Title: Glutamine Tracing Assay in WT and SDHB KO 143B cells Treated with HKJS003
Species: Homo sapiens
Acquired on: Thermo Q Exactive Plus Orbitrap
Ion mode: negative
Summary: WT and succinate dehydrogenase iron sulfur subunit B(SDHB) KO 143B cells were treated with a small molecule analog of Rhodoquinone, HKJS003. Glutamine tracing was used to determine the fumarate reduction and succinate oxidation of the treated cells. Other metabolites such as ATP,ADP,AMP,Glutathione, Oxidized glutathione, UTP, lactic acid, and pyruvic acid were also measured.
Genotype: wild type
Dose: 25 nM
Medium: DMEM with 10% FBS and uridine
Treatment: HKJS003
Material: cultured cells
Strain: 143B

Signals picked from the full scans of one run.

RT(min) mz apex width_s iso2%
6.94 116.024 4.6e5 82 -
7.04 172.957 1.0e6 79 -
7.06 94.979 4.3e6 46 -
7.09 91.029 1.8e6 10 -
7.09 98.024 8.8e5 175 -
7.09 76.969 7.3e5 181 -
7.09 97.039 4.1e5 125 -
7.11 136.051 1.3e6 20 -
7.11 117.020 4.3e5 6 -
7.13 131.035 2.5e6 91 -
7.13 118.040 1.7e6 40 -
7.13 120.056 1.6e6 49 -
7.13 130.040 1.5e6 49 -
7.13 150.066 1.1e6 92 -
7.13 90.009 9.5e5 32 -
7.13 173.046 5.9e5 89 -
7.13 202.073 5.9e5 92 -
7.13 160.051 5.5e5 89 -
7.13 146.035 5.5e5 89 -
7.13 213.089 5.1e5 84 -
7.13 184.062 4.9e5 92 -
7.13 210.078 4.9e5 84 -
7.13 108.038 4.4e5 84 -
7.18 135.029 4.2e6 14 -
7.21 94.979 3.4e6 7 -
7.30 367.106 8.1e5 13 -
7.30 197.807 7.5e5 19 -
7.33 179.055 1.1e6 14 -
7.35 215.033 1.5e7 13 33
7.35 167.020 3.8e6 12 -
7.35 195.810 5.8e5 17 -
7.35 78.918 4.2e5 20 -
7.38 134.894 7.4e5 32 -
7.38 80.916 4.8e5 17 -
7.38 319.007 7.1e5 10 42
7.38 282.034 4.3e5 10 -
7.40 283.030 1.7e6 10 -
7.40 361.008 6.7e5 7 6
7.42 162.842 1.9e6 22 -
7.42 164.839 1.7e6 22 -
7.42 210.931 1.3e6 13 -
7.43 245.043 2.9e6 10 2
7.47 155.910 5.8e5 19 77
7.50 157.036 2.0e6 14 -
7.50 289.070 8.4e5 11 33
7.52 418.113 5.0e5 16 -
7.54 128.891 3.5e6 13 -
7.54 285.046 2.0e6 16 4
7.54 312.909 9.6e5 20 -
7.54 330.919 8.0e5 19 -
7.54 258.921 7.5e5 17 -
7.54 284.050 5.5e5 16 -
7.54 276.932 4.3e5 19 -
7.57 217.048 8.0e6 16 35
7.57 181.071 1.8e6 19 -
7.57 246.057 5.4e5 19 -
7.59 165.040 5.7e5 16 -
7.59 131.889 4.9e5 16 -
7.59 96.921 4.4e5 20 -
7.59 207.068 4.2e5 16 -
7.62 198.954 1.0e6 17 -
7.62 91.029 9.0e5 17 -
7.64 106.040 1.4e7 20 -
7.64 96.969 6.2e6 22 -
7.64 130.888 4.2e6 16 -
7.64 92.927 3.1e6 19 -
7.64 94.924 2.3e6 20 -
7.64 132.885 1.8e6 16 19
7.64 93.008 8.6e5 13 -
7.64 129.892 4.4e5 17 -
7.66 89.023 7.6e6 22 -
7.66 98.966 2.4e6 20 -
7.66 232.925 1.1e6 20 -
7.66 166.835 7.2e5 22 -
7.66 112.984 5.9e5 44 -
7.66 172.957 4.5e5 20 -
7.67 286.912 1.1e6 20 -
7.67 280.104 6.8e5 7 -
7.67 288.909 5.2e5 20 -
7.69 208.934 4.1e6 23 -
7.69 163.840 2.5e6 25 -
7.69 165.837 2.3e6 25 -
7.69 308.099 9.2e5 6 -
7.69 167.833 8.2e5 25 -
7.69 283.030 7.7e5 4 -
7.69 160.841 7.4e5 30 -
7.69 319.007 6.7e5 6 38
7.69 290.089 5.0e5 9 -
7.69 275.054 9.1e5 10 39
7.71 215.032 2.9e7 10 36
7.71 162.838 8.1e5 29 -
7.76 130.086 1.5e6 6 -
7.76 91.029 1.3e6 7 -
7.78 176.009 6.8e5 10 -
7.83 116.071 1.1e6 9 -
7.86 259.091 2.1e6 9 -
7.86 91.029 9.4e5 4 -
7.88 118.050 3.0e7 13 -
7.88 94.979 3.6e6 46 -
7.88 130.086 1.8e6 14 -
7.88 74.023 1.5e6 14 -
7.88 242.052 9.2e5 13 -
7.88 298.115 9.2e6 13 2
7.90 306.100 7.3e5 10 -
7.91 430.157 5.0e5 9 4
7.93 195.050 2.3e6 13 3
7.93 116.071 1.2e6 11 -
7.93 375.154 4.2e5 9 -
7.95 112.050 1.5e6 6 -
7.95 237.124 5.2e5 56 -
8.02 171.006 1.4e7 7 -
8.02 367.105 6.5e6 20 3
8.02 366.109 1.6e6 20 -
8.02 179.055 1.4e6 26 -
8.02 130.050 8.0e5 11 -
8.05 154.061 4.5e6 14 -
8.05 130.061 5.7e5 9 -
8.05 387.165 4.8e5 10 -
8.07 318.096 7.8e6 11 -
8.07 302.101 4.1e6 11 2
8.07 256.096 3.7e6 11 2
8.07 242.080 3.3e6 11 -
8.07 197.021 3.1e6 11 -
8.07 113.023 1.0e6 26 -
8.07 78.958 1.0e6 9 -
8.07 226.048 8.1e5 11 3
8.07 292.073 6.8e5 11 31
8.07 172.009 5.4e5 11 -
8.07 428.110 5.1e5 7 -
8.07 328.117 4.4e5 13 -
8.09 88.039 4.6e6 13 -
8.09 71.013 6.5e5 27 -
8.10 319.100 7.3e5 11 -
8.12 94.979 4.6e6 13 -
8.12 83.024 2.2e6 6 -
8.12 89.036 1.6e6 10 -
8.12 115.039 1.1e6 178 -
8.12 154.076 5.2e5 6 -
8.14 332.136 5.0e6 12 2
8.14 130.086 1.9e6 11 -
8.14 314.126 1.0e6 11 2
8.15 409.176 2.6e6 7 2
8.16 381.111 1.6e6 7 -
8.16 231.098 5.5e5 12 -
8.16 346.056 4.4e5 13 9
8.19 106.040 1.9e7 11 -
8.19 107.035 9.0e6 8 -
8.19 109.040 4.4e6 23 -
8.19 126.002 3.2e6 7 -
8.19 91.029 1.9e6 14 -
8.19 118.040 1.8e6 8 -
8.19 134.035 1.8e6 11 -
8.19 136.051 1.5e6 24 -
8.19 120.056 1.4e6 21 -
8.19 121.040 8.0e5 30 -
8.19 119.024 6.0e5 7 -
8.19 138.066 4.8e5 11 -
8.19 94.003 4.8e5 6 -
8.19 117.019 4.5e5 7 -
8.21 152.072 2.1e8 7 -
8.21 124.001 5.0e5 6 -
8.22 271.004 9.4e5 17 -
8.22 439.141 7.3e5 9 3
8.24 151.069 9.4e6 8 -
8.24 157.122 3.9e6 120 -
8.24 79.956 1.8e6 13 -
8.24 223.083 1.2e6 11 -
8.24 143.107 1.1e6 123 -
8.24 218.067 8.1e5 13 11
8.24 436.113 5.9e5 14 -
8.26 124.006 8.5e7 14 5
8.26 145.061 8.5e6 14 -
8.26 224.081 9.1e5 11 -
8.26 305.153 8.1e5 11 -
8.26 127.050 7.2e5 17 -
8.26 125.006 6.6e5 14 -
8.28 152.072 2.4e8 8 1
8.28 134.061 1.5e7 14 -
8.28 151.075 3.2e6 14 -
8.28 107.078 1.2e6 11 -
8.28 249.022 1.0e6 10 10
8.28 132.045 1.0e6 14 -
8.28 91.029 7.4e5 4 -
8.28 133.058 6.7e5 13 -
8.28 541.057 5.9e5 11 -
8.31 134.048 1.4e7 17 -
8.31 662.103 3.2e6 12 7
8.31 174.054 1.3e6 20 -
8.31 116.071 1.2e6 51 -
8.31 116.050 7.9e5 14 -
8.31 133.045 6.6e5 16 -
8.31 124.001 5.2e5 13 -
8.31 540.055 3.1e6 12 -
8.33 299.070 9.3e5 17 -
8.33 152.010 4.6e5 10 -
8.35 130.086 1.7e6 10 -
8.35 198.078 4.1e5 26 -
8.38 327.135 1.6e6 20 -
8.38 122.035 1.3e6 28 -
8.38 172.062 4.4e5 26 -
8.40 192.063 3.4e6 14 -
8.40 133.051 2.1e6 18 -
8.40 231.062 1.6e6 12 -
8.40 175.062 1.1e6 16 -
8.40 144.066 9.8e5 14 -
8.40 148.079 7.6e5 11 -
8.40 149.076 5.9e5 13 -
8.40 466.124 5.2e5 7 4
8.42 188.056 3.0e7 14 5
8.42 193.073 2.9e7 14 2
8.42 194.070 2.0e7 13 3
8.42 189.053 8.6e6 14 11
8.42 191.066 4.9e6 13 -
8.42 192.069 1.5e6 11 -
8.42 170.045 7.0e5 13 -
8.42 161.045 5.3e5 48 -
8.42 129.031 5.0e5 10 -
8.42 176.059 4.8e5 11 -
8.47 94.979 3.5e6 17 -
8.50 91.029 1.2e6 6 -
8.52 106.040 1.3e7 13 -
8.52 151.062 3.6e6 4 -
8.52 152.059 3.0e6 4 -
8.52 83.024 2.3e6 6 -
8.52 92.024 1.0e6 20 -
8.52 82.029 8.8e5 11 -
8.52 108.019 5.8e5 24 -
8.54 261.073 1.0e6 10 20
8.54 107.065 5.6e5 10 -
8.55 328.059 5.6e5 15 -
8.57 147.042 3.2e6 4 -
8.59 149.055 4.1e6 6 -
8.59 151.055 9.1e5 6 -
8.61 74.023 1.6e6 9 -
8.61 313.088 1.1e6 13 4
8.61 103.052 1.1e6 6 -
8.62 311.094 2.0e7 13 -
8.62 312.090 1.2e7 13 5
8.62 307.074 5.5e6 13 -
8.62 309.087 3.0e6 13 -
8.64 306.077 3.4e7 13 4
8.64 104.034 3.0e6 9 -
8.64 102.055 2.1e6 7 -
8.64 153.066 6.3e5 7 -
8.64 272.089 5.3e5 11 -
8.64 310.084 1.9e6 13 -
8.66 109.040 2.4e6 10 -
8.66 131.035 2.3e6 24 -
8.66 121.051 1.3e6 20 -
8.66 91.029 1.2e6 16 -
8.66 106.062 1.2e6 7 -
8.66 147.067 7.1e5 23 -
8.66 93.008 6.3e5 24 -
8.66 160.051 5.2e5 24 -
8.68 148.052 4.3e6 7 -
8.68 151.056 3.3e6 7 -
8.68 132.048 5.3e5 7 -
8.71 150.058 4.5e6 14 -
8.71 74.023 3.3e6 7 -
8.71 104.034 2.9e6 6 -
8.71 130.050 1.8e6 8 -
8.71 115.039 1.1e6 27 -
8.71 78.958 5.1e5 7 -
8.71 173.044 4.3e5 13 -
8.73 151.062 9.8e7 13 1
8.73 152.059 8.0e7 13 -
8.73 146.045 3.1e7 13 13
8.73 147.042 2.5e7 11 16
8.73 149.055 1.8e7 13 -
8.73 150.052 1.5e7 13 -
8.73 106.068 9.4e6 14 -
8.73 214.048 8.7e6 11 -
8.73 107.065 8.0e6 14 -
8.73 129.031 3.3e6 10 16
8.73 102.055 3.1e6 7 -
8.73 131.044 2.4e6 11 -
8.73 103.052 2.1e6 4 -
8.73 105.065 1.8e6 14 -
8.73 106.062 1.5e6 7 -
8.73 114.019 8.2e5 17 -
8.73 104.062 7.5e5 11 -
8.73 154.063 6.2e5 8 -
8.73 103.058 5.3e5 14 -
8.73 105.059 4.4e5 14 -
8.76 174.040 3.8e7 13 12
8.76 134.048 1.3e7 14 -
8.76 133.051 1.2e7 14 -
8.76 178.053 1.0e7 13 13
8.76 175.037 9.1e6 13 -
8.76 179.050 6.7e6 13 14
8.76 128.034 6.1e6 20 -
8.76 94.979 3.8e6 63 -
8.76 177.050 3.6e6 13 -
8.76 177.044 3.2e6 13 -
8.76 178.047 2.3e6 13 -
8.76 132.041 1.8e6 11 -
8.76 132.029 1.5e6 6 -
8.76 326.112 4.2e5 9 -
8.78 136.043 1.3e6 4 -
8.78 137.040 1.1e6 4 -
8.78 131.047 5.1e5 13 -
8.80 82.028 6.9e5 9 -
8.81 334.129 4.2e5 9 -
8.83 130.086 1.7e6 23 -
8.85 109.040 2.1e6 17 -
8.85 152.011 7.4e5 7 -
8.85 136.050 6.5e5 10 -
8.87 78.958 5.3e6 9 -
8.87 133.032 1.0e6 7 -
8.87 160.061 8.0e5 11 -
8.90 96.968 1.0e7 16 -
8.90 182.058 8.2e6 13 -
8.90 244.059 5.6e6 13 -
8.90 228.064 4.9e6 13 -
8.90 168.042 4.7e6 13 3
8.90 88.039 1.6e6 26 17
8.90 95.961 7.9e5 13 -
8.90 280.036 6.6e5 10 -
8.90 80.964 5.3e5 6 -
8.90 115.003 4.3e5 23 -
8.92 132.029 9.7e6 11 -
8.92 136.043 8.2e6 10 -
8.92 133.026 7.4e6 11 24
8.92 137.040 6.8e6 10 -
8.92 135.039 2.8e6 11 -
8.92 136.036 2.2e6 11 -
8.92 122.984 1.2e6 13 -
8.92 91.049 1.1e6 11 -
8.92 89.036 1.0e6 14 -
8.92 92.046 8.0e5 13 -
8.99 171.006 9.5e5 11 -
8.99 80.964 5.7e5 39 -
8.99 154.061 4.4e5 20 -
9.02 91.029 9.2e5 10 -
9.04 426.023 7.0e5 12 -
9.04 112.039 4.4e5 37 -
9.09 150.039 1.4e6 13 -
9.11 152.046 7.7e6 14 -
9.11 147.029 3.0e6 14 -
9.11 210.028 1.6e6 10 -
9.11 121.032 1.5e6 13 -
9.11 117.018 9.3e5 11 -
9.11 129.018 7.5e5 14 -
9.14 134.035 2.6e6 23 -
9.14 83.024 1.5e6 21 -
9.14 136.050 7.2e5 20 -
9.16 606.076 3.4e7 12 -
9.16 607.074 2.2e7 12 16
9.16 302.534 1.9e6 11 -
9.18 150.030 1.5e6 6 -
9.24 338.989 1.7e6 9 4
9.26 268.916 3.3e6 10 -
9.26 168.990 2.7e6 12 -
9.26 202.072 6.0e5 36 -
9.33 249.956 4.3e5 10 -
9.35 150.030 1.2e7 12 -
9.35 105.037 6.1e6 13 -
9.35 145.013 3.4e6 12 17
9.35 148.023 2.2e6 12 -
9.35 101.023 2.2e6 13 21
9.35 104.033 1.1e6 12 -
9.35 149.027 5.7e5 13 -
9.40 275.125 3.3e6 10 2
9.40 130.086 1.4e6 27 -
9.40 280.142 1.4e6 10 1
9.40 229.012 1.3e6 19 1
9.40 116.071 7.6e5 30 -
9.42 92.024 1.2e6 23 -
9.42 115.039 1.1e6 55 -
9.42 136.051 9.2e5 23 -
9.42 110.035 5.5e5 27 -
9.47 116.927 4.1e6 19 -
9.47 194.905 3.1e6 13 -
9.47 135.020 9.6e5 6 -
9.47 117.928 5.1e5 16 -
9.47 195.905 4.5e5 13 -
9.54 109.040 2.6e6 35 -
9.54 117.009 6.5e5 6 -
9.57 96.968 1.0e7 6 -
9.57 78.958 4.7e6 6 -
9.57 119.016 3.5e6 6 -
9.57 118.040 1.6e6 13 -
9.57 120.056 1.3e6 29 -
9.57 175.062 9.4e5 19 -
9.57 186.078 9.0e5 22 -
9.57 198.078 5.6e5 22 -
9.62 333.059 3.0e6 13 -
9.64 96.968 2.6e7 6 -
9.64 106.040 1.6e7 29 -
9.64 107.035 8.3e6 19 -
9.64 221.060 4.9e6 13 5
9.64 145.051 3.8e6 13 -
9.64 132.056 3.6e6 29 -
9.64 131.035 2.8e6 12 17
9.64 83.024 2.3e6 30 -
9.64 91.029 1.7e6 27 -
9.64 157.051 1.7e6 13 -
9.64 122.035 1.6e6 27 -
9.64 130.040 1.5e6 19 -
9.64 171.067 1.4e6 23 -
